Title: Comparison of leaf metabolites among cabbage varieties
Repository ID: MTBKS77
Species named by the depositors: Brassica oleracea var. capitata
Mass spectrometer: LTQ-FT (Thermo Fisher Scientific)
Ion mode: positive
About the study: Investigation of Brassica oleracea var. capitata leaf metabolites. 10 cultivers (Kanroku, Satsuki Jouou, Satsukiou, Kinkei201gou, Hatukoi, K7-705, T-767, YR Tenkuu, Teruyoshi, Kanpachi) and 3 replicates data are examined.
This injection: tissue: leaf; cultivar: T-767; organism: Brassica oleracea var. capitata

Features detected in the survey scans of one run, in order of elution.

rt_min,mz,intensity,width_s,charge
14.86,482.075,1.6e4,8,-
14.86,551.851,1.1e4,13,-
14.89,443.208,2.1e4,19,-
14.89,249.206,2.0e4,9,-
14.89,499.116,1.4e4,7,-
14.89,308.000,1.2e4,40,-
14.92,380.036,1.0e4,16,-
14.95,274.006,1.1e4,22,-
14.95,319.140,9.4e3,12,-
15.01,536.197,4.1e4,12,-
15.01,195.087,2.1e4,22,-
15.01,381.035,2.0e4,24,-
15.01,239.211,4.8e3,18,-
15.06,810.899,3.9e4,102,-
15.06,346.094,2.9e4,8,-
15.06,324.207,1.2e4,17,-
15.09,294.263,1.6e4,54,-
15.09,198.185,1.1e4,24,-
15.11,220.114,1.3e4,9,-
15.11,812.417,1.1e4,28,-
15.11,391.284,8.7e3,25,-
15.14,220.117,1.8e4,11,-
15.14,223.607,1.0e4,15,-
15.17,249.206,1.4e4,11,-
15.17,610.305,9.6e3,135,-
15.17,1104.706,7.4e3,17,-
15.20,354.070,3.6e4,11,-
15.23,746.234,2.0e4,11,-
15.23,195.087,1.4e4,8,-
15.23,199.987,1.2e4,8,-
15.27,540.594,5.6e3,43,-
15.31,378.018,5.3e3,9,-
15.34,382.029,1.5e4,64,-
15.34,143.118,1.0e4,43,-
15.34,391.284,1.0e4,30,-
15.34,834.407,6.2e3,11,-
15.34,1118.763,4.9e3,15,-
15.37,195.088,1.8e4,14,-
15.37,223.607,8.9e3,20,-
15.37,1125.682,8.8e3,45,-
15.37,198.185,8.5e3,14,-
15.40,346.095,3.2e4,7,-
15.40,610.294,1.1e4,16,-
15.40,199.029,7.5e3,29,-
15.43,249.206,2.2e4,40,-
15.46,472.203,3.1e4,10,-
15.46,224.185,1.6e4,24,-
15.50,540.946,2.6e4,44,-
15.50,551.853,1.4e4,45,-
15.50,158.081,1.3e4,10,-
15.54,294.264,1.5e4,32,-
15.57,143.118,9.1e3,8,-
15.57,252.217,5.2e3,14,-
15.57,249.202,4.9e3,14,-
15.60,469.353,3.9e4,26,-
15.63,199.107,1.4e4,11,-
15.63,1139.651,1.0e4,40,-
15.63,199.029,9.3e3,16,-
15.63,239.212,7.3e3,34,-
15.66,1120.655,7.7e3,16,-
15.69,485.104,3.2e4,12,-
15.69,223.612,1.3e4,14,-
15.69,198.185,1.1e4,26,-
15.69,309.997,1.1e4,51,-
15.69,143.118,9.6e3,22,-
15.69,223.610,9.4e3,22,-
15.69,379.043,7.3e3,12,-
15.69,376.021,5.8e3,16,-
15.69,625.250,5.6e3,19,-
15.77,224.011,9.5e3,65,-
15.77,266.228,8.7e3,195,-
15.80,224.185,2.0e4,28,-
15.83,143.118,1.0e4,38,-
15.86,810.436,1.5e4,139,-
15.86,1118.644,1.5e4,43,-
15.90,610.273,2.1e4,109,-
15.93,810.875,3.3e4,300,-
15.93,284.206,2.7e4,8,-
15.93,1118.762,8.0e3,36,-
15.93,469.339,7.5e3,68,-
15.97,1146.752,2.5e4,77,-
15.97,256.174,1.7e4,10,-
15.97,391.284,1.3e4,12,-
15.97,540.604,7.7e3,12,-
16.01,611.276,6.9e3,35,-
16.04,224.185,2.0e4,30,-
16.04,1119.647,1.1e4,97,-
16.04,1101.731,7.3e3,23,-
16.04,611.263,5.0e3,26,-
16.07,381.035,2.0e4,32,-
16.07,274.006,1.0e4,12,-
16.07,207.159,7.5e3,30,-
16.10,773.213,3.0e4,6,-
16.10,236.185,5.0e3,16,-
16.13,551.351,1.9e4,52,-
16.13,540.594,8.3e3,16,-
16.13,810.954,6.5e3,41,-
16.16,195.087,1.5e4,29,-
16.16,324.207,1.2e4,33,-
16.21,308.269,7.9e3,48,-
